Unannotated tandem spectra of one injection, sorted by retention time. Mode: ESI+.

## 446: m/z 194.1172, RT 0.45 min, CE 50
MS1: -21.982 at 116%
- Mz 135.0443, y 10000
- Mz 194.1167, y 6260
- Mz 58.0653, y 3005
- Mz 146.0920, y 1455

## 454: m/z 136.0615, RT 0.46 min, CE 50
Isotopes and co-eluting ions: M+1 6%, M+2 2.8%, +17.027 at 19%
- Mz 136.0618, y 10000
- Mz 45.0680, y 814

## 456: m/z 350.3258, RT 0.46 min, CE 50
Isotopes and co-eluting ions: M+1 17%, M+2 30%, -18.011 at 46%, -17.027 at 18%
- Mz 92.5143, y 10000
- Mz 54.5649, y 9600
- Mz 126.9943, y 9541
- Mz 215.9606, y 9243
- Mz 87.2926, y 8818
- Mz 57.2011, y 8735
- Mz 156.9936, y 8730
- Mz 121.5252, y 8682
- Mz 99.1841, y 8325

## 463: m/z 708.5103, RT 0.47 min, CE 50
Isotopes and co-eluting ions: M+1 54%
- Mz 495.2681, y 10000
- Mz 551.3264, y 7734
- Mz 327.0771, y 6997
- Mz 439.2020, y 6758
- Mz 383.1417, y 6123
- Mz 607.3979, y 2979
- Mz 281.9251, y 1495
- Mz 207.2633, y 1469
- Mz 555.2940, y 1433

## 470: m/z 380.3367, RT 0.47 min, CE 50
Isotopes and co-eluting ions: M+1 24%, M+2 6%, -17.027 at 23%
- Mz 334.7209, y 10000
- Mz 161.8179, y 8638
- Mz 86.2521, y 8574
- Mz 314.8789, y 8423
- Mz 145.4617, y 8301
- Mz 213.7219, y 8174

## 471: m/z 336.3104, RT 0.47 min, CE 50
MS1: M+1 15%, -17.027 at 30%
- Mz 81.0698, y 10000
- Mz 84.7796, y 9785
- Mz 186.9611, y 8936
- Mz 78.4666, y 8315
- Mz 81.5781, y 8267
- Mz 60.3794, y 7915

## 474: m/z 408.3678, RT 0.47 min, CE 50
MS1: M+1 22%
- Mz 85.3135, y 10000
- Mz 328.7882, y 9990
- Mz 99.5156, y 9917
- Mz 135.5398, y 9854
- Mz 95.2218, y 9717
- Mz 99.7214, y 9688
- Mz 332.3981, y 9463
- Mz 79.5752, y 9087
- Mz 375.1692, y 8726
- Mz 71.1229, y 8696

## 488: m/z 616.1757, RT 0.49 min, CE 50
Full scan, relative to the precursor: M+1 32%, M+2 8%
- Mz 616.1724, y 10000
- Mz 498.1494, y 8774
- Mz 557.1627, y 6182
- Mz 497.1434, y 5532
- Mz 402.3923, y 1917

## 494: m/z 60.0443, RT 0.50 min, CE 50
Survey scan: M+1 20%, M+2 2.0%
- Mz 60.0443, y 10000
- Mz 43.0178, y 3369
- Mz 42.0338, y 123

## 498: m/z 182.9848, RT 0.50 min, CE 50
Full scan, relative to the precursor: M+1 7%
- Mz 113.9641, y 10000
- Mz 63.5012, y 7275
- Mz 47.6922, y 6826
- Mz 58.0263, y 6260
- Mz 49.7958, y 5928

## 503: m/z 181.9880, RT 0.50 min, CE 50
- Mz 77.6614, y 10000
- Mz 44.0779, y 9810
- Mz 43.9636, y 9341
- Mz 113.7434, y 8726
- Mz 52.5993, y 8545
- Mz 68.7591, y 8403
- Mz 46.3446, y 8169
- Mz 88.1591, y 8120
- Mz 132.8464, y 8076
- Mz 47.0978, y 7588

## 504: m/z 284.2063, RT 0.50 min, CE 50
- Mz 51.9088, y 10000
- Mz 87.8227, y 9438
- Mz 52.8734, y 9365
- Mz 201.6299, y 9209
- Mz 95.0756, y 9121
- Mz 264.1182, y 8960
- Mz 54.8663, y 8828
- Mz 139.7704, y 8794

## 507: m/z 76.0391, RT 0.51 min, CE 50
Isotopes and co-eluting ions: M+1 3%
- Mz 76.0394, y 10000
- Mz 52.4143, y 2162
- Mz 53.6885, y 2083

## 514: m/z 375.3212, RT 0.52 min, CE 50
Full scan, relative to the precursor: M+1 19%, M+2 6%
- Mz 94.0135, y 10000
- Mz 192.8863, y 9111
- Mz 228.9523, y 9062
- Mz 309.6890, y 8896
- Mz 334.3502, y 8379
- Mz 232.9174, y 8354
- Mz 366.9666, y 8203
- Mz 123.1541, y 8164
- Mz 289.9128, y 8086
- Mz 145.0477, y 7964

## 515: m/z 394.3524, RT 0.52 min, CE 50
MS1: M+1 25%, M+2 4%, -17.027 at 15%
- Mz 394.3492, y 10000
- Mz 134.0963, y 9976
- Mz 323.2538, y 9697
- Mz 94.9502, y 8979
- Mz 142.9882, y 8027
- Mz 266.8918, y 7319

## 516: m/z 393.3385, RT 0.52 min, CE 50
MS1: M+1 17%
- Mz 322.2533, y 10000
- Mz 198.8632, y 1497
- Mz 76.9304, y 1482
- Mz 311.8391, y 1344
- Mz 277.2039, y 1276
- Mz 94.0274, y 1241

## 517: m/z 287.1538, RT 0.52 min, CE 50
- Mz 180.0809, y 10000
- Mz 177.0678, y 9658
- Mz 97.0048, y 5703
- Mz 99.0807, y 3076
- Mz 81.0697, y 2742
- Mz 153.0965, y 2512

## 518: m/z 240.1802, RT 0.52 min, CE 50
- Mz 194.2231, y 10000
- Mz 178.1991, y 9785
- Mz 93.7893, y 9038
- Mz 145.0753, y 9023
- Mz 228.4248, y 8945
- Mz 76.4660, y 8662

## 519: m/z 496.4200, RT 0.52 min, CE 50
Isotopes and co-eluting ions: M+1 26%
- Mz 89.0596, y 10000
- Mz 153.2726, y 5190
- Mz 94.7287, y 4548
- Mz 204.9083, y 4199
- Mz 66.2144, y 4189
- Mz 125.5863, y 4170

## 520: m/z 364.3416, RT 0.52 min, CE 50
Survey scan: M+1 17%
- Mz 242.8470, y 10000
- Mz 65.8197, y 9692
- Mz 189.0098, y 9580
- Mz 63.2848, y 9336
- Mz 52.4618, y 9092
- Mz 78.3575, y 8960

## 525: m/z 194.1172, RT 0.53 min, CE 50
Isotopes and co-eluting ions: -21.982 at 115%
- Mz 135.0443, y 10000
- Mz 194.1174, y 9785
- Mz 58.0653, y 4265
- Mz 107.0489, y 3459
- Mz 119.1137, y 1957

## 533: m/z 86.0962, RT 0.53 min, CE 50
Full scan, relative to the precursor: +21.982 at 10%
- Mz 86.0966, y 10000
- Mz 44.8684, y 3452

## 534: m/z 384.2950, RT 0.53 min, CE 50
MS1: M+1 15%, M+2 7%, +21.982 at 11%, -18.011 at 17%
- Mz 51.1060, y 10000
- Mz 159.8593, y 8706
- Mz 67.5126, y 8599
- Mz 71.5830, y 8589
- Mz 76.4748, y 8579
- Mz 51.2424, y 8110
- Mz 74.2187, y 7588

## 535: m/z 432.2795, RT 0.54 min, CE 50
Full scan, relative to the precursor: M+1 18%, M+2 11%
- Mz 91.8489, y 10000
- Mz 60.5627, y 9688
- Mz 65.5501, y 8916
- Mz 374.2697, y 8872
- Mz 70.3204, y 8667
- Mz 52.8456, y 8613
- Mz 86.3904, y 8545
- Mz 64.4147, y 8486
- Mz 168.4876, y 8359

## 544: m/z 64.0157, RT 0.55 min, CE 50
- Mz 57.8042, y 10000

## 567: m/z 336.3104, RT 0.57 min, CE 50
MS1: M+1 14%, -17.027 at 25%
- Mz 55.1382, y 10000

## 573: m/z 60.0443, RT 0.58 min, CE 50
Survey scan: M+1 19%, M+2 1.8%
- Mz 60.0443, y 10000
- Mz 43.0178, y 3325
- Mz 42.0338, y 105

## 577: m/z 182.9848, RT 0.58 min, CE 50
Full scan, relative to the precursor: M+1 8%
- Mz 113.9643, y 10000
- Mz 64.8499, y 8174
- Mz 67.5976, y 7979
- Mz 45.8464, y 7856
- Mz 78.6698, y 7715
- Mz 45.5728, y 7319

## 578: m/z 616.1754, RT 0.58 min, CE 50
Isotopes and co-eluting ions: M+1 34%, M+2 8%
- Mz 616.1747, y 10000
- Mz 498.1508, y 7817
- Mz 557.1641, y 7319
- Mz 497.1411, y 5859
- Mz 445.9448, y 2534
- Mz 167.0638, y 2102
- Mz 413.1845, y 2056

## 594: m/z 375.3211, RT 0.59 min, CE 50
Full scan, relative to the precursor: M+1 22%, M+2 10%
- Mz 89.5598, y 10000
- Mz 63.7345, y 8657
- Mz 227.9233, y 8286
- Mz 52.2337, y 8184

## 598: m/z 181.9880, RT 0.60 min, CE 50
- Mz 115.5083, y 10000
- Mz 52.9229, y 9990
- Mz 61.5142, y 9702
- Mz 114.6705, y 9531
- Mz 169.2972, y 9292

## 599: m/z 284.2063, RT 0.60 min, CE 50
- Mz 133.3238, y 10000
- Mz 95.4353, y 9507
- Mz 161.5211, y 8638
- Mz 116.1812, y 8188
- Mz 161.5456, y 7974

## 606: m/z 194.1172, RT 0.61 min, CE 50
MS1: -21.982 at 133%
- Mz 135.0438, y 10000
- Mz 194.1180, y 4280
- Mz 72.9419, y 1632
- Mz 58.0653, y 1628
- Mz 174.0154, y 1383

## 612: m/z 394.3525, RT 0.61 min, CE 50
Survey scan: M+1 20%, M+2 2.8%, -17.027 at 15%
- Mz 323.2582, y 10000
- Mz 195.5172, y 7975
- Mz 64.1177, y 7756
- Mz 60.2419, y 7593
- Mz 71.8451, y 6952
- Mz 83.3851, y 6552

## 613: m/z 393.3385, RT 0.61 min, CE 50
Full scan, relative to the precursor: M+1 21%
- Mz 322.2526, y 10000
- Mz 251.1678, y 2529
- Mz 294.9181, y 1957
- Mz 250.1590, y 1754
- Mz 138.0992, y 1541

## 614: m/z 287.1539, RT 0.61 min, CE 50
- Mz 180.0804, y 10000
- Mz 177.0679, y 6270
- Mz 97.0046, y 3372
- Mz 181.0886, y 2778
- Mz 81.0696, y 2490
- Mz 86.0530, y 1962

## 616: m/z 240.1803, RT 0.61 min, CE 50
- Mz 50.6143, y 10000
- Mz 104.7721, y 9775
- Mz 121.7298, y 8555
- Mz 111.8069, y 8374
- Mz 214.5678, y 8047
- Mz 132.4213, y 7881
- Mz 91.1708, y 7729

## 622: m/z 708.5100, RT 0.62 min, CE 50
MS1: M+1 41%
- Mz 551.3288, y 10000
- Mz 495.2656, y 9966
- Mz 327.0781, y 9067
- Mz 383.1401, y 7441
- Mz 439.2046, y 6724
- Mz 607.3920, y 4426
- Mz 695.7035, y 1785

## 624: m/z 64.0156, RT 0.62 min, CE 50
- Mz 54.9261, y 10000

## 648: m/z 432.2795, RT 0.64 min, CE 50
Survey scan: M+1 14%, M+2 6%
- Mz 233.9677, y 10000
- Mz 415.8715, y 9697
- Mz 134.8236, y 9424
- Mz 242.9658, y 9209
- Mz 255.2450, y 9136
- Mz 127.8827, y 8916

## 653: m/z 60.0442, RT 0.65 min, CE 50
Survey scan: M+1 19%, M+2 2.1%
- Mz 60.0443, y 10000
- Mz 43.0178, y 3311
- Mz 42.0338, y 122

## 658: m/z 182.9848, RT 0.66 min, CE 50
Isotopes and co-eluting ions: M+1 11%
- Mz 109.1925, y 10000
- Mz 81.7949, y 9561
- Mz 70.3764, y 9131
- Mz 51.8865, y 8926
- Mz 54.6900, y 8228

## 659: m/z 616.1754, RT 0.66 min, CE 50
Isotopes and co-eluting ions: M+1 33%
- Mz 616.1757, y 10000
- Mz 498.1494, y 9854
- Mz 557.1658, y 6968
- Mz 256.2327, y 2061
- Mz 121.0902, y 1860

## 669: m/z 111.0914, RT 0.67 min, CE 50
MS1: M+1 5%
- Mz 111.0915, y 10000
- Mz 70.0650, y 1836

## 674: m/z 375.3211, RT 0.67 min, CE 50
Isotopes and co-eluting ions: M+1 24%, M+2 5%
- Mz 250.9433, y 10000
- Mz 151.0148, y 9985
- Mz 260.7407, y 9858
- Mz 72.0797, y 9419

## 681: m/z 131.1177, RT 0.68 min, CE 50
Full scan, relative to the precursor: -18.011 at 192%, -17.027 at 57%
- Mz 131.1180, y 10000
- Mz 88.0760, y 2372

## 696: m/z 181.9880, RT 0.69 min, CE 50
- Mz 86.6437, y 10000
- Mz 45.8007, y 8447
- Mz 89.7304, y 8398
- Mz 46.8662, y 8354

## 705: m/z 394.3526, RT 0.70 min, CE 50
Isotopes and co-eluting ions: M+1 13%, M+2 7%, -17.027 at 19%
- Mz 394.3480, y 10000
- Mz 92.6201, y 9326
- Mz 66.6949, y 8394
- Mz 52.7578, y 8052
- Mz 206.6162, y 7954
- Mz 60.1261, y 7520
- Mz 104.3811, y 7339

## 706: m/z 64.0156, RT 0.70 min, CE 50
- Mz 57.3203, y 10000
- Mz 59.2533, y 8154

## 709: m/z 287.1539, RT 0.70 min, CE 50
- Mz 177.0680, y 10000
- Mz 180.0807, y 8667
- Mz 97.0051, y 5952
- Mz 81.0698, y 4631
- Mz 50.9085, y 2406
- Mz 243.9596, y 2255

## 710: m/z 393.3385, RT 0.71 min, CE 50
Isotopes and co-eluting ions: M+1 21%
- Mz 322.2529, y 10000
- Mz 228.4242, y 3154

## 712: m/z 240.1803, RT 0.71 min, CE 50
- Mz 58.1320, y 10000
- Mz 58.5887, y 9692
- Mz 62.8216, y 9097
- Mz 67.5433, y 8354
- Mz 66.6526, y 8145
- Mz 88.0855, y 8027
- Mz 188.4187, y 7749
- Mz 71.2554, y 7617
- Mz 171.2517, y 7617

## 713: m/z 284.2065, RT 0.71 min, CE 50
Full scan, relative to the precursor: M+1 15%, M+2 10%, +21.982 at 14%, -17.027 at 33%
- Mz 140.1758, y 10000
- Mz 84.4377, y 8203
- Mz 73.3492, y 7671
- Mz 72.1803, y 7520
- Mz 137.2751, y 7500

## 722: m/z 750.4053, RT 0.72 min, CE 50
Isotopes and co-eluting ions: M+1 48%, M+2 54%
- Mz 709.3801, y 10000
- Mz 693.3417, y 2388
- Mz 750.4120, y 2329
- Mz 219.0934, y 1459
- Mz 471.1544, y 839
- Mz 331.1450, y 725
- Mz 299.0284, y 678
- Mz 487.1811, y 671
- Mz 734.3878, y 630
- Mz 147.1169, y 565

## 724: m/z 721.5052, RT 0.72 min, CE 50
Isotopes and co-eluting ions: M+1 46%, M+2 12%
- Mz 469.0901, y 10000
- Mz 95.2162, y 9336
- Mz 94.7966, y 8955

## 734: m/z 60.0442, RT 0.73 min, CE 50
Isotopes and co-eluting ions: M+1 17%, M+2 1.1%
- Mz 60.0443, y 10000
- Mz 43.0178, y 3669
- Mz 42.0337, y 116

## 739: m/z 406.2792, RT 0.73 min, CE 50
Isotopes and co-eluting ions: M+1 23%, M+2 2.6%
- Mz 129.0181, y 10000
- Mz 145.8807, y 5068
- Mz 185.0807, y 4744
- Mz 219.9965, y 3835
- Mz 162.8181, y 3809

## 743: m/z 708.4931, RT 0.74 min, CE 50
- Mz 495.2656, y 10000
- Mz 327.0776, y 8481
- Mz 551.3279, y 8481
- Mz 383.1401, y 6445
- Mz 439.2031, y 6333
- Mz 607.3896, y 3708
- Mz 251.0461, y 1360
- Mz 663.4525, y 751
- Mz 91.0540, y 571
- Mz 147.1175, y 569

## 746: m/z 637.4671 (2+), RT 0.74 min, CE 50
- Mz 228.4293, y 10000
- Mz 423.2614, y 8081
- Mz 192.7485, y 7568
- Mz 164.2383, y 7104

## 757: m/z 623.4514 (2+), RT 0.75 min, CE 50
- Mz 182.9728, y 10000
- Mz 399.3035, y 9521
- Mz 155.4821, y 9170

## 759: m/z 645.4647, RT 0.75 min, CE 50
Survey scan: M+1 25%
- Mz 89.0598, y 10000
- Mz 243.7274, y 4275
- Mz 390.7073, y 4087
- Mz 285.1018, y 3948

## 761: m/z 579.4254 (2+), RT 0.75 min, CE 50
- Mz 127.1546, y 10000
- Mz 334.2253, y 8774
- Mz 132.7655, y 8311

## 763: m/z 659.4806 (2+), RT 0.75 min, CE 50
- Mz 453.2791, y 10000
- Mz 171.3935, y 9502
- Mz 172.6777, y 8838
- Mz 482.3193, y 8657

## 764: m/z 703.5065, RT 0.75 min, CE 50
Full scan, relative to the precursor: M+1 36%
- Mz 89.0595, y 10000
- Mz 698.1497, y 6089
- Mz 412.1669, y 4817
- Mz 128.0999, y 4788

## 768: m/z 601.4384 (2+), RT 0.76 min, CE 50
- Mz 535.5586, y 10000
- Mz 378.4037, y 9917
- Mz 643.5339, y 9385
- Mz 136.5406, y 9038
- Mz 393.2547, y 9014
- Mz 488.7631, y 8984
- Mz 435.4872, y 8887
- Mz 918.7265, y 8853
- Mz 1129.9270, y 8853
- Mz 417.5412, y 8838

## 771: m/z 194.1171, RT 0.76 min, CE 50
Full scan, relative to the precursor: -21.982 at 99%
- Mz 135.0437, y 10000
- Mz 194.1180, y 6597
- Mz 162.0559, y 2920
- Mz 107.0486, y 2190
- Mz 93.8631, y 1757

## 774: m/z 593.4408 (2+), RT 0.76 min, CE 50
- Mz 550.8955, y 10000
- Mz 133.2611, y 7236
- Mz 126.2304, y 5894

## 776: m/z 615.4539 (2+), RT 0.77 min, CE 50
- Mz 498.1527, y 10000
- Mz 510.2701, y 8867
- Mz 327.7775, y 7539
- Mz 289.4377, y 7168

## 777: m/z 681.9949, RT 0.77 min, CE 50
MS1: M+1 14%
- Mz 89.0600, y 10000
- Mz 323.1558, y 6455
- Mz 511.2515, y 5425
- Mz 617.0985, y 5308

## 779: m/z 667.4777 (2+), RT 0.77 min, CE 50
- Mz 228.4236, y 10000
- Mz 220.1632, y 6782
- Mz 143.5272, y 5947
- Mz 149.6917, y 5845

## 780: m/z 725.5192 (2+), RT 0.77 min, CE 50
- Mz 228.4251, y 10000
- Mz 1271.8379, y 8145

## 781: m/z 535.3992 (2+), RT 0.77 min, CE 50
- Mz 771.1234, y 10000
- Mz 1007.9158, y 9917
- Mz 141.9029, y 9785
- Mz 511.6125, y 8892
- Mz 165.5686, y 8740
- Mz 181.9385, y 8638
- Mz 177.2832, y 8599

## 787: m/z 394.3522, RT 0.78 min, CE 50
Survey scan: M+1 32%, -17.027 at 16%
- Mz 89.0601, y 10000
- Mz 394.3477, y 6392
- Mz 57.0698, y 4580
- Mz 60.9654, y 3506

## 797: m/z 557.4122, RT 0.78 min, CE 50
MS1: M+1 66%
- Mz 89.0598, y 10000
- Mz 167.0557, y 7744
- Mz 141.1086, y 7524
- Mz 101.0074, y 7417

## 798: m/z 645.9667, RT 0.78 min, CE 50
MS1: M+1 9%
- Mz 89.0597, y 10000
- Mz 133.0857, y 5728
- Mz 571.2955, y 5132
- Mz 537.4836, y 4973
- Mz 439.9005, y 4858
- Mz 96.8848, y 4670
- Mz 98.9118, y 4619

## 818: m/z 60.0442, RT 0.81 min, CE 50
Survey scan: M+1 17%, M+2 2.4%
- Mz 60.0443, y 10000
- Mz 43.0178, y 3784
- Mz 42.0338, y 137

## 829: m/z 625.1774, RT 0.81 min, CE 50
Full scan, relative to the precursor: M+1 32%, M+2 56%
- Mz 493.1374, y 10000
- Mz 552.1487, y 7651
- Mz 625.1774, y 5303
- Mz 565.1599, y 5093
- Mz 506.1440, y 3611
- Mz 551.1410, y 3491
- Mz 491.1210, y 3157
- Mz 492.1247, y 3123
- Mz 505.1365, y 2957
- Mz 547.1463, y 2247

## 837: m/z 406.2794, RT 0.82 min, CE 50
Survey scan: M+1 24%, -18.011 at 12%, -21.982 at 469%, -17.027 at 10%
- Mz 366.1398, y 10000
- Mz 87.1148, y 9141
- Mz 91.0353, y 8936
- Mz 286.5967, y 8501

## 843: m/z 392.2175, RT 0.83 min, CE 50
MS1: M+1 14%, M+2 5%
- Mz 131.5260, y 10000
- Mz 114.2358, y 9912
- Mz 349.2663, y 9873
- Mz 181.1884, y 9561
- Mz 57.0637, y 9023
- Mz 59.1960, y 8521
- Mz 200.7289, y 7881

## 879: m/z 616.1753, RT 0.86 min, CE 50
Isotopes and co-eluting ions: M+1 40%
- Mz 616.1757, y 10000
- Mz 498.1499, y 8711
- Mz 557.1593, y 8096
- Mz 497.1440, y 4868
- Mz 338.0180, y 1035

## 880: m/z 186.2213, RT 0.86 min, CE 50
- Mz 57.0700, y 10000
- Mz 186.2231, y 9224
- Mz 81.0701, y 8608
- Mz 71.0855, y 7778

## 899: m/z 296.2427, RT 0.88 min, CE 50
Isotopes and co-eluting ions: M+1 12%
- Mz 59.0494, y 10000
- Mz 83.5148, y 9043
- Mz 227.0828, y 7554
- Mz 68.6390, y 7197
- Mz 185.7537, y 7114

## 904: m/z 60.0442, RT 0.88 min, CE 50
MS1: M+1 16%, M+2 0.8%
- Mz 60.0443, y 10000
- Mz 43.0178, y 3574
- Mz 42.0337, y 155

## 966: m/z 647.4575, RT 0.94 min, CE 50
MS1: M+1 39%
- Mz 647.4558, y 10000
- Mz 147.1172, y 3057
- Mz 235.0520, y 2744
- Mz 441.2913, y 2512
- Mz 347.1802, y 1553
- Mz 291.1154, y 1226
- Mz 204.1084, y 1139
- Mz 120.8313, y 1001
- Mz 184.0752, y 984
- Mz 94.9509, y 930

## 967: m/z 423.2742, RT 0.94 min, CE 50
- Mz 89.0596, y 10000
- Mz 384.3878, y 5786
- Mz 57.0696, y 5156
- Mz 72.9677, y 4893
- Mz 339.9144, y 4812

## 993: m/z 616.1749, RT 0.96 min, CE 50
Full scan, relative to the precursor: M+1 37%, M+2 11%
- Mz 616.1772, y 10000
- Mz 498.1508, y 7588
- Mz 557.1635, y 7534
- Mz 497.1432, y 4626
- Mz 483.1262, y 1245
- Mz 482.1195, y 659
- Mz 496.1379, y 472
- Mz 468.1049, y 357
- Mz 498.0568, y 278
- Mz 481.1098, y 259

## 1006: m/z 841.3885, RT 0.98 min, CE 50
- Mz 767.4424, y 10000
- Mz 654.3571, y 9478
- Mz 618.0399, y 5967
- Mz 428.4322, y 4453

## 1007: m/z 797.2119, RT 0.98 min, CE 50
- Mz 767.4568, y 10000
- Mz 552.3284, y 9488
- Mz 793.2120, y 8993
- Mz 616.1804, y 8760
- Mz 654.3479, y 8561
- Mz 589.9676, y 8117

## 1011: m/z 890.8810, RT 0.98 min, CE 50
- Mz 654.3641, y 10000
- Mz 767.4346, y 8027
- Mz 772.4053, y 5874
- Mz 497.2154, y 4214

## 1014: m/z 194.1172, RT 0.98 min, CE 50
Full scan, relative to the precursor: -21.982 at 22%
- Mz 135.0439, y 10000
- Mz 194.1175, y 4324
- Mz 107.0492, y 2096
- Mz 58.0652, y 2064

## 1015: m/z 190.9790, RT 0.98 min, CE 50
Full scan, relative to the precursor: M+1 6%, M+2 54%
- Mz 105.9632, y 10000
- Mz 62.9434, y 2612
- Mz 53.4034, y 2546
- Mz 106.3174, y 2498
- Mz 106.5583, y 2434
- Mz 157.1216, y 2250
- Mz 123.5750, y 2184
- Mz 46.2349, y 2114

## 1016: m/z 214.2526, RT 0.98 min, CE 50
- Mz 214.2543, y 10000
- Mz 54.9069, y 6504
- Mz 65.0228, y 6377
- Mz 64.9157, y 6353

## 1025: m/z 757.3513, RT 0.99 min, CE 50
- Mz 4237.1245, y 10000
- Mz 1424.8003, y 7603
- Mz 860.3392, y 7197

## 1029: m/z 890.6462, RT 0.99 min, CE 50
- Mz 2298.5933, y 10000
- Mz 1054.6012, y 8955

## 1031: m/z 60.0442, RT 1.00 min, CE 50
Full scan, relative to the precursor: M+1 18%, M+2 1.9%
- Mz 60.0443, y 10000
- Mz 43.0178, y 3589
- Mz 42.0338, y 245

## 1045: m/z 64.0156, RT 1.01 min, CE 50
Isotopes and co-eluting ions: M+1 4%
- Mz 43.2737, y 10000
- Mz 53.2161, y 9570

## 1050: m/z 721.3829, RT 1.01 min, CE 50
- Mz 110.0711, y 10000
- Mz 84.0805, y 9600
- Mz 461.5384, y 8594
- Mz 249.8635, y 8037
- Mz 619.4778, y 7876
- Mz 95.9862, y 7490
- Mz 105.0744, y 6904

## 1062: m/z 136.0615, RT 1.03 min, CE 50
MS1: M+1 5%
- Mz 136.0617, y 10000
- Mz 68.8957, y 577

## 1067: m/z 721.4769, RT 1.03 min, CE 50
- Mz 77.9037, y 10000
- Mz 136.3053, y 9922
- Mz 100.5402, y 9365
- Mz 194.3257, y 9263
- Mz 375.0635, y 9106

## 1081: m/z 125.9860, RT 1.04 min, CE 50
- Mz 56.8912, y 10000
- Mz 102.2597, y 9795
- Mz 53.4773, y 9679

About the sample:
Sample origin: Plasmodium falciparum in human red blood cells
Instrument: Thermo Orbitrap Exploris 240
Material: red blood cells
Strain: PfD7-GFP
Treatment: vehicle (DMSO)
Health: infected
Time: 12 h
Run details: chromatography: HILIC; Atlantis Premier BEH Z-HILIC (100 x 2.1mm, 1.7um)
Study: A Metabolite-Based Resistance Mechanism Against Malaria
